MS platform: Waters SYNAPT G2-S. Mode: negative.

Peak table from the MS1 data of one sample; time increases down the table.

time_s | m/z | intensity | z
687 | 838.430 | 1.1e3 | -
687 | 467.298 | 7.9e2 | -
687 | 839.472 | 6.3e2 | -
687 | 700.493 | 5.9e2 | -
687 | 791.483 | 5.7e2 | -
687 | 757.502 | 5.4e2 | -
687 | 540.307 | 4.1e2 | -
688 | 467.315 | 1.0e3 | -
688 | 861.450 | 8.4e2 | -
688 | 779.515 | 6.3e2 | -
688 | 578.345 | 5.6e2 | -
688 | 897.573 | 4.4e2 | -
688 | 480.321 | 4.2e2 | -
688 | 758.539 | 3.6e2 | -
689 | 931.602 | 7.7e2 | -
689 | 889.553 | 6.7e2 | -
689 | 879.580 | 5.6e2 | -
689 | 775.510 | 5.5e2 | -
689 | 893.464 | 3.8e2 | -
689 | 756.589 | 2.7e2 | -
690 | 833.526 | 8.3e2 | -
690 | 757.526 | 5.9e2 | -
690 | 502.293 | 4.3e2 | -
691 | 820.508 | 1.1e3 | -
691 | 746.566 | 8.4e2 | -
691 | 379.358 | 8.3e2 | -
691 | 539.301 | 8.2e2 | -
691 | 840.471 | 5.3e2 | -
691 | 849.531 | 4.6e2 | -
691 | 980.620 | 3.6e2 | -
691 | 841.433 | 3.4e2 | -
692 | 871.566 | 7.8e2 | -
692 | 733.494 | 6.7e2 | -
692 | 828.505 | 6.6e2 | 1
692 | 899.557 | 4.2e2 | -
692 | 266.151 | 3.6e2 | -
692 | 847.433 | 3.4e2 | -
692 | 884.527 | 3.1e2 | -
692 | 767.477 | 2.8e2 | -
692 | 802.503 | 2.5e2 | -
